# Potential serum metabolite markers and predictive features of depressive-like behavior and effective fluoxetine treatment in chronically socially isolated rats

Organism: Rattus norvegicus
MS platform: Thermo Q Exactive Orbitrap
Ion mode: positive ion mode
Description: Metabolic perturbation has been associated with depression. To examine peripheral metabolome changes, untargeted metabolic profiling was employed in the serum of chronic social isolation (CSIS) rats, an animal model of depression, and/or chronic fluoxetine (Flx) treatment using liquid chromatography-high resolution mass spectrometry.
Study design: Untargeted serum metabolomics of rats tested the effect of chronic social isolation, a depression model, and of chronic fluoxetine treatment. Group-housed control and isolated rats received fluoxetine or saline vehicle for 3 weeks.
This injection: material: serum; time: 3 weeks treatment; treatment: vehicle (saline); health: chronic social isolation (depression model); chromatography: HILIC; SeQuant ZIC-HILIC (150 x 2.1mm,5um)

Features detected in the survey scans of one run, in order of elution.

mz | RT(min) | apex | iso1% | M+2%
215.1175 | 13.17 | 2.0e4 | - | -
238.0625 | 13.17 | 1.9e4 | - | -
201.1019 | 13.17 | 1.9e4 | - | -
165.1019 | 13.17 | 1.8e4 | - | -
92.0367 | 13.17 | 1.7e4 | - | -
60.0446 | 13.22 | 2.2e5 | - | -
124.0886 | 13.22 | 1.3e5 | - | -
135.0026 | 13.22 | 1.2e5 | - | -
759.5704 | 13.22 | 6.4e4 | - | -
243.0943 | 13.22 | 5.9e4 | - | -
151.0863 | 13.22 | 4.8e4 | - | -
338.1549 | 13.22 | 3.8e4 | - | -
189.0729 | 13.22 | 3.6e4 | - | -
352.3199 | 13.22 | 3.4e4 | - | -
174.1121 | 13.22 | 2.8e4 | - | -
146.1173 | 13.22 | 2.6e4 | - | -
366.3356 | 13.22 | 2.6e4 | - | -
204.0864 | 13.22 | 2.4e4 | - | -
406.3280 | 13.22 | 2.4e4 | - | -
169.0968 | 13.27 | 4.5e5 | 9 | -
152.0703 | 13.27 | 3.5e5 | - | -
134.0598 | 13.27 | 8.1e4 | - | -
107.9666 | 13.27 | 4.0e4 | - | -
181.0080 | 13.27 | 1.8e4 | - | -
388.3410 | 13.27 | 1.8e4 | - | -
224.1124 | 13.33 | 1.4e5 | - | -
207.0973 | 13.33 | 3.5e4 | - | -
542.8854 | 13.33 | 2.7e4 | - | -
255.0639 | 13.38 | 1.7e6 | - | -
277.0458 | 13.38 | 2.5e5 | - | -
184.1442 | 13.38 | 3.2e4 | - | -
288.1910 | 13.44 | 1.9e5 | - | -
246.0942 | 13.44 | 1.8e5 | 15 | -
241.0483 | 13.44 | 1.7e5 | - | -
698.3398 | 13.44 | 1.4e5 | 79 | -
243.1445 | 13.44 | 1.1e5 | - | -
206.1019 | 13.44 | 9.2e4 | - | -
262.1028 | 13.44 | 6.5e4 | - | -
153.0737 | 13.44 | 3.4e4 | - | -
83.0590 | 13.49 | 1.1e6 | - | -
266.1590 | 13.49 | 2.3e5 | - | -
238.1544 | 13.49 | 2.1e5 | - | -
158.9638 | 13.49 | 9.1e4 | - | -
270.9769 | 13.49 | 4.4e4 | - | -
668.3340 | 13.49 | 3.8e4 | - | -
277.1999 | 13.49 | 1.7e4 | - | -
60.0558 | 13.55 | 4.7e5 | - | -
582.2920 | 13.55 | 3.6e5 | 46 | -
227.1384 | 13.55 | 1.3e5 | - | -
238.0888 | 13.55 | 6.6e4 | - | -
667.2384 | 13.55 | 5.0e4 | - | -
81.0422 | 13.55 | 4.7e4 | - | -
188.0915 | 13.55 | 3.5e4 | - | -
254.1494 | 13.55 | 3.4e4 | - | -
228.2318 | 13.55 | 3.1e4 | - | -
589.3179 | 13.55 | 2.5e4 | - | -
238.0822 | 13.55 | 2.3e4 | - | -
632.8156 | 13.61 | 6.3e5 | 61 | -
82.0480 | 13.61 | 2.9e5 | - | -
309.1284 | 13.61 | 6.6e4 | - | -
328.3201 | 13.61 | 6.3e4 | - | -
393.2965 | 13.61 | 5.4e4 | - | -
250.1770 | 13.61 | 5.3e4 | - | -
474.2547 | 13.61 | 3.7e4 | - | -
92.1101 | 13.61 | 3.4e4 | - | -
232.1116 | 13.61 | 2.3e4 | - | -
197.0004 | 13.66 | 1.1e6 | 6 | 11
154.9899 | 13.66 | 8.1e5 | - | -
138.9950 | 13.66 | 7.2e5 | - | -
224.0112 | 13.66 | 5.0e5 | - | -
110.0198 | 13.66 | 3.3e5 | - | -
139.9876 | 13.66 | 3.0e5 | - | -
180.0214 | 13.66 | 2.8e5 | - | -
196.0164 | 13.66 | 2.3e5 | - | -
181.9879 | 13.66 | 2.1e5 | - | -
180.9894 | 13.66 | 2.0e5 | - | -
181.0141 | 13.66 | 1.9e5 | - | -
141.9578 | 13.66 | 1.5e5 | - | -
169.9769 | 13.66 | 1.3e5 | - | -
157.0056 | 13.66 | 1.2e5 | - | -
226.0117 | 13.66 | 1.1e5 | - | -
153.0106 | 13.66 | 1.0e5 | - | -
186.9806 | 13.66 | 9.4e4 | - | -
155.9735 | 13.66 | 9.1e4 | - | -
209.9457 | 13.66 | 8.1e4 | - | -
137.9871 | 13.66 | 7.8e4 | - | -
195.0051 | 13.66 | 7.5e4 | - | -
128.9505 | 13.66 | 7.0e4 | - | -
145.9852 | 13.66 | 6.4e4 | - | -
201.9905 | 13.66 | 5.1e4 | - | -
97.9683 | 13.66 | 4.9e4 | - | -
196.0036 | 13.66 | 4.6e4 | - | -
81.0473 | 13.66 | 4.5e4 | - | -
153.9931 | 13.66 | 3.5e4 | - | -
137.9982 | 13.66 | 3.0e4 | - | -
134.0810 | 13.66 | 2.8e4 | - | -
542.3205 | 13.66 | 2.0e4 | - | -
123.0913 | 13.66 | 1.9e4 | - | -
64.0159 | 13.72 | 1.3e6 | - | -
84.0572 | 13.72 | 5.4e5 | - | -
260.0522 | 13.72 | 3.5e5 | - | -
777.3740 | 13.72 | 2.9e5 | 80 | -
274.1753 | 13.72 | 4.7e4 | - | -
74.0963 | 13.77 | 1.5e6 | - | -
130.1588 | 13.77 | 4.7e5 | - | -
124.0886 | 13.77 | 1.3e5 | - | -
163.0710 | 13.77 | 1.1e5 | - | -
182.0921 | 13.77 | 7.1e4 | - | -
60.0809 | 13.77 | 5.6e4 | - | -
236.0831 | 13.77 | 4.6e4 | - | -
99.0551 | 13.77 | 3.6e4 | - | -
784.5793 | 13.77 | 3.5e4 | - | -
227.1748 | 13.77 | 3.5e4 | - | -
305.1234 | 13.77 | 3.3e4 | - | -
129.1383 | 13.77 | 2.3e4 | - | -
75.0556 | 13.77 | 1.9e4 | - | -
83.0513 | 13.83 | 9.9e4 | - | -
196.1257 | 13.83 | 2.5e4 | - | -
245.1854 | 13.88 | 1.4e6 | - | -
187.1438 | 13.88 | 1.7e5 | - | -
98.9836 | 13.88 | 1.6e5 | - | -
83.0402 | 13.88 | 8.2e4 | - | -
810.5978 | 13.88 | 7.1e4 | 67 | -
154.0495 | 13.88 | 4.9e4 | - | -
118.1224 | 13.88 | 3.2e4 | - | -
152.0258 | 13.88 | 2.8e4 | - | -
128.0618 | 13.88 | 2.7e4 | - | -
296.0649 | 13.94 | 1.6e6 | 7 | 6
124.9993 | 13.94 | 1.1e6 | - | -
221.0179 | 13.94 | 8.7e5 | 6 | -
665.7442 | 13.94 | 8.5e5 | 40 | -
64.5263 | 13.94 | 8.0e5 | - | -
259.1069 | 13.94 | 7.8e5 | - | -
83.0576 | 13.94 | 6.5e5 | - | -
84.0805 | 13.94 | 6.2e5 | - | -
553.1672 | 13.94 | 5.2e5 | - | -
166.0259 | 13.94 | 4.3e5 | - | -
537.6951 | 13.94 | 4.2e5 | - | -
605.1808 | 13.94 | 4.1e5 | 24 | -
140.0104 | 13.94 | 3.6e5 | - | -
502.2874 | 13.94 | 2.9e5 | - | -
408.6425 | 13.94 | 2.5e5 | 33 | -
571.1863 | 13.94 | 2.0e5 | 37 | -
358.0341 | 13.94 | 1.8e5 | - | -
443.5870 | 13.94 | 1.3e5 | - | -
222.1136 | 13.94 | 1.2e5 | - | -
699.7376 | 13.94 | 1.1e5 | - | -
83.0523 | 13.94 | 1.0e5 | - | -
358.1122 | 13.94 | 9.3e4 | - | -
64.7771 | 13.94 | 9.1e4 | - | -
574.2598 | 13.94 | 6.7e4 | - | -
158.0809 | 13.94 | 5.9e4 | - | -
106.0524 | 13.94 | 5.8e4 | - | -
67.0291 | 13.94 | 5.3e4 | - | -
140.0704 | 13.94 | 4.9e4 | - | -
158.1536 | 13.94 | 4.7e4 | - | -
238.0268 | 13.94 | 4.5e4 | - | -
376.3204 | 13.94 | 4.1e4 | - | -
783.5692 | 13.94 | 3.5e4 | - | -
77.0911 | 13.94 | 3.1e4 | - | -
139.1226 | 13.94 | 2.8e4 | - | -
72.0443 | 13.94 | 2.8e4 | - | -
84.0572 | 13.99 | 7.3e5 | 7 | -
258.0834 | 13.99 | 2.7e5 | - | -
102.0660 | 13.99 | 2.5e5 | - | -
284.1057 | 13.99 | 1.5e5 | - | -
71.0722 | 13.99 | 1.4e5 | - | -
442.6362 | 13.99 | 1.3e5 | - | -
280.1066 | 13.99 | 1.1e5 | - | -
213.1595 | 13.99 | 9.3e4 | - | -
60.0809 | 13.99 | 8.5e4 | - | -
280.0707 | 13.99 | 8.0e4 | - | -
70.0216 | 13.99 | 7.1e4 | - | -
166.0614 | 13.99 | 6.4e4 | - | -
126.0183 | 13.99 | 5.4e4 | - | -
786.5977 | 13.99 | 5.0e4 | 61 | -
127.0863 | 13.99 | 4.1e4 | - | -
294.2265 | 13.99 | 3.8e4 | - | -
128.0815 | 13.99 | 2.5e4 | - | -
64.0159 | 14.05 | 1.6e6 | - | -
258.1212 | 14.05 | 8.5e5 | - | -
86.0962 | 14.05 | 4.7e5 | - | -
74.0599 | 14.05 | 4.3e5 | - | -
258.1279 | 14.05 | 4.1e5 | - | -
348.0784 | 14.05 | 3.3e5 | - | -
70.0651 | 14.05 | 2.1e5 | - | -
258.1361 | 14.05 | 1.6e5 | - | -
317.1575 | 14.05 | 1.4e5 | - | -
758.5673 | 14.05 | 1.4e5 | - | -
522.3548 | 14.05 | 8.2e4 | - | -
118.0648 | 14.05 | 7.5e4 | - | -
141.1019 | 14.05 | 6.3e4 | - | -
144.0805 | 14.05 | 5.1e4 | - | -
622.1705 | 14.05 | 5.1e4 | - | -
216.1225 | 14.05 | 4.2e4 | - | -
83.0455 | 14.05 | 3.6e4 | - | -
201.1019 | 14.05 | 2.7e4 | - | -
83.0743 | 14.05 | 2.5e4 | - | -
74.0963 | 14.10 | 1.5e6 | - | -
231.1697 | 14.10 | 6.2e5 | 12 | -
173.1282 | 14.10 | 5.9e4 | - | -
380.0156 | 14.10 | 5.3e4 | - | -
392.1046 | 14.10 | 4.8e4 | - | -
595.1515 | 14.10 | 4.2e4 | - | -
380.2548 | 14.10 | 4.2e4 | - | -
83.0629 | 14.16 | 5.2e5 | - | -
416.0654 | 14.16 | 4.7e4 | - | -
169.0968 | 14.16 | 4.5e4 | - | -
144.9819 | 14.21 | 9.3e5 | - | -
114.0660 | 14.21 | 6.0e5 | - | -
157.0056 | 14.21 | 3.9e4 | - | -
103.9550 | 14.21 | 3.6e4 | - | -
546.3509 | 14.21 | 3.0e4 | - | -
351.1571 | 14.21 | 1.7e4 | - | -
161.1281 | 14.27 | 5.8e4 | - | -
239.0690 | 14.27 | 5.1e4 | - | -
81.0422 | 14.27 | 4.7e4 | - | -
229.1652 | 14.27 | 2.9e4 | - | -
206.0727 | 14.27 | 2.0e4 | - | -
354.9309 | 14.27 | 2.0e4 | - | -
105.0423 | 14.32 | 8.0e5 | - | -
135.0025 | 14.32 | 1.2e5 | - | -
684.2538 | 14.32 | 6.0e4 | - | -
107.9666 | 14.32 | 4.6e4 | - | -
270.9770 | 14.32 | 3.7e4 | - | -
157.0605 | 14.32 | 3.3e4 | - | -
128.9505 | 14.32 | 2.2e4 | - | -
239.1384 | 14.32 | 1.8e4 | - | -
256.1748 | 14.38 | 2.4e4 | - | -
259.0898 | 14.38 | 1.9e4 | - | -
138.0659 | 14.38 | 1.7e4 | - | -
74.0963 | 14.43 | 1.6e6 | - | -
229.1290 | 14.43 | 1.2e6 | 9 | -
74.0599 | 14.43 | 4.7e5 | 5 | -
141.1132 | 14.43 | 4.2e5 | - | -
296.1267 | 14.43 | 2.1e5 | - | -
251.1108 | 14.43 | 1.4e5 | - | -
209.9456 | 14.43 | 3.5e4 | - | -
96.0572 | 14.43 | 2.4e4 | - | -
154.0971 | 14.43 | 2.0e4 | - | -
103.0945 | 14.43 | 1.9e4 | - | -
134.0809 | 14.43 | 1.8e4 | - | -
105.9532 | 14.43 | 1.7e4 | - | -
145.0968 | 14.43 | 1.7e4 | - | -
234.9272 | 14.43 | 1.7e4 | - | -
130.1588 | 14.49 | 4.4e5 | - | -
72.0807 | 14.49 | 4.2e5 | - | -
133.1333 | 14.49 | 4.1e5 | - | -
187.1438 | 14.49 | 1.3e5 | - | -
201.9906 | 14.49 | 2.8e4 | - | -
256.0906 | 14.49 | 2.6e4 | - | -
152.9946 | 14.49 | 2.5e4 | - | -
222.1484 | 14.49 | 2.4e4 | - | -
140.1067 | 14.49 | 2.1e4 | - | -
406.3281 | 14.49 | 2.1e4 | - | -
245.1854 | 14.54 | 8.6e5 | 11 | -
83.0579 | 14.54 | 4.5e5 | - | -
88.0504 | 14.54 | 5.0e4 | - | -
80.9478 | 14.54 | 4.6e4 | - | -
216.9223 | 14.54 | 2.5e4 | - | -
151.0863 | 14.54 | 2.5e4 | - | -
115.0540 | 14.54 | 2.3e4 | - | -
156.1016 | 14.54 | 2.1e4 | - | -
225.1956 | 14.54 | 1.9e4 | - | -
200.1276 | 14.54 | 1.9e4 | - | -
174.1122 | 14.60 | 2.4e4 | - | -
81.0479 | 14.60 | 2.2e4 | - | -
145.0492 | 14.60 | 1.8e4 | - | -
72.0443 | 14.60 | 1.7e4 | - | -
180.0863 | 14.65 | 3.1e5 | - | -
162.0758 | 14.65 | 1.9e5 | - | -
255.1332 | 14.65 | 1.5e5 | 20 | -
83.0400 | 14.65 | 5.7e4 | - | -
284.3304 | 14.65 | 4.0e4 | - | -
214.2525 | 14.65 | 2.8e4 | - | -
174.0814 | 14.65 | 2.2e4 | - | -
252.0781 | 14.65 | 2.1e4 | - | -
199.1186 | 14.71 | 1.6e5 | - | -
172.1077 | 14.71 | 9.3e4 | - | -
86.0234 | 14.71 | 2.8e4 | - | -
136.0479 | 14.71 | 2.1e4 | - | -
198.1234 | 14.77 | 6.8e5 | - | -
220.1052 | 14.77 | 3.4e5 | - | -
154.1336 | 14.77 | 2.5e5 | - | -
213.9825 | 14.77 | 1.9e4 | - | -
112.0391 | 14.77 | 1.8e4 | - | -
260.1598 | 14.82 | 2.0e5 | - | -
240.1007 | 14.82 | 2.2e4 | - | -
266.1856 | 14.88 | 5.4e4 | - | -
80.0367 | 14.88 | 2.6e4 | - | -
808.5803 | 14.88 | 2.0e4 | - | -
90.0548 | 14.93 | 1.4e6 | - | -
104.0704 | 14.93 | 3.4e5 | 5 | -
225.1316 | 14.93 | 2.1e5 | - | -
70.0651 | 14.93 | 1.9e5 | - | -
158.1284 | 14.93 | 1.6e5 | - | -
204.1470 | 14.93 | 1.5e5 | - | -
404.1740 | 14.93 | 1.1e5 | - | -
83.0804 | 14.93 | 5.6e4 | - | -
247.1132 | 14.93 | 4.6e4 | - | -
229.0790 | 14.93 | 3.9e4 | - | -
121.0839 | 14.93 | 3.1e4 | - | -
150.0911 | 14.93 | 2.0e4 | - | -
133.0632 | 14.93 | 2.0e4 | - | -
188.0702 | 14.93 | 1.7e4 | - | -
84.0806 | 14.98 | 6.5e5 | - | -
884.4537 | 14.98 | 8.8e4 | - | -
884.7037 | 14.98 | 8.7e4 | - | -
177.9958 | 14.98 | 2.3e4 | - | -
195.9931 | 14.98 | 2.2e4 | - | -
123.0913 | 14.98 | 1.9e4 | - | -
228.0070 | 14.98 | 1.8e4 | - | -
217.1542 | 15.04 | 9.1e4 | - | -
156.0718 | 15.04 | 2.5e4 | - | -
223.0514 | 15.04 | 1.9e4 | - | -
114.0660 | 15.09 | 6.4e5 | - | -
79.0290 | 15.09 | 2.6e5 | - | -
110.0599 | 15.09 | 1.1e5 | - | -
128.1067 | 15.09 | 1.0e5 | - | -
110.0711 | 15.09 | 8.2e4 | - | -
193.0622 | 15.09 | 6.1e4 | - | -
250.1771 | 15.09 | 6.0e4 | - | -
238.0887 | 15.09 | 5.4e4 | - | -
114.5582 | 15.09 | 4.9e4 | - | -
156.1380 | 15.09 | 4.0e4 | - | -
165.0098 | 15.09 | 3.6e4 | - | -
152.0815 | 15.09 | 3.4e4 | - | -
222.0218 | 15.09 | 3.3e4 | - | -
248.9827 | 15.09 | 3.2e4 | - | -
178.9904 | 15.09 | 2.5e4 | - | -
193.0655 | 15.09 | 2.3e4 | - | -
147.1682 | 15.09 | 2.3e4 | - | -
192.1016 | 15.09 | 2.1e4 | - | -
152.0322 | 15.09 | 1.9e4 | - | -
316.9698 | 15.09 | 1.9e4 | - | -
138.0660 | 15.09 | 1.8e4 | - | -
115.0944 | 15.09 | 1.7e4 | - | -
88.0755 | 15.15 | 1.0e6 | - | -
165.0506 | 15.15 | 9.6e5 | 4 | 14
123.0550 | 15.15 | 6.1e5 | - | -
197.1029 | 15.15 | 6.0e5 | - | -
123.0401 | 15.15 | 5.7e5 | 4 | 14
130.1588 | 15.15 | 5.6e5 | - | -
74.0600 | 15.15 | 4.6e5 | - | -
141.1132 | 15.15 | 3.7e5 | - | -
152.0357 | 15.15 | 3.6e5 | - | -
173.0781 | 15.15 | 2.8e5 | - | -
219.0848 | 15.15 | 1.9e5 | - | -
276.1546 | 15.15 | 1.5e5 | - | -
166.0510 | 15.15 | 1.1e5 | - | -
206.1139 | 15.15 | 9.8e4 | - | -
170.0408 | 15.15 | 9.2e4 | - | -
211.1186 | 15.15 | 8.9e4 | - | -
393.2966 | 15.15 | 6.3e4 | - | -
124.0410 | 15.15 | 6.2e4 | - | -
100.0720 | 15.15 | 4.2e4 | - | -
299.1821 | 15.15 | 3.0e4 | - | -
228.0961 | 15.15 | 2.6e4 | - | -
101.0725 | 15.15 | 2.5e4 | - | -
184.0565 | 15.15 | 2.2e4 | - | -
344.2269 | 15.15 | 2.0e4 | - | -
164.1067 | 15.15 | 1.9e4 | - | -
140.0815 | 15.15 | 1.9e4 | - | -
230.2474 | 15.15 | 1.9e4 | - | -
110.0081 | 15.20 | 9.3e4 | - | -
141.0506 | 15.20 | 5.6e4 | - | -
165.0672 | 15.20 | 5.4e4 | - | -
169.0454 | 15.20 | 5.1e4 | - | -
124.0237 | 15.20 | 5.0e4 | - | -
265.0148 | 15.20 | 2.9e4 | - | -
195.0051 | 15.20 | 2.8e4 | - | -
172.0965 | 15.20 | 2.7e4 | - | -
238.1149 | 15.20 | 2.5e4 | - | -
226.1643 | 15.20 | 2.4e4 | - | -
368.4240 | 15.20 | 2.3e4 | - | -
72.0444 | 15.20 | 2.2e4 | - | -
82.0133 | 15.20 | 2.0e4 | - | -
152.9946 | 15.20 | 1.9e4 | - | -
62.0431 | 15.20 | 1.8e4 | - | -
85.0759 | 15.20 | 1.7e4 | - | -
128.1432 | 15.20 | 1.7e4 | - | -
164.0665 | 15.26 | 3.8e5 | 4 | 14
225.1228 | 15.26 | 3.4e5 | 11 | -
219.1335 | 15.26 | 1.7e5 | - | -
317.1811 | 15.26 | 1.3e5 | - | -
288.1183 | 15.26 | 6.7e4 | - | -
100.0789 | 15.26 | 3.6e4 | - | -
151.0413 | 15.26 | 2.3e4 | - | -
122.0598 | 15.26 | 1.8e4 | - | -
104.1068 | 15.31 | 1.6e6 | - | -
84.0806 | 15.31 | 7.5e5 | - | -
130.0860 | 15.31 | 6.3e5 | - | -
279.6855 | 15.31 | 4.2e5 | 39 | -
249.0447 | 15.31 | 2.9e5 | - | -
241.0306 | 15.31 | 2.5e5 | - | -
216.1452 | 15.31 | 2.2e5 | - | -
94.0449 | 15.31 | 1.5e5 | - | -
239.1384 | 15.31 | 1.4e5 | - | -
245.0376 | 15.31 | 9.3e4 | - | -
108.5762 | 15.31 | 9.2e4 | - | -
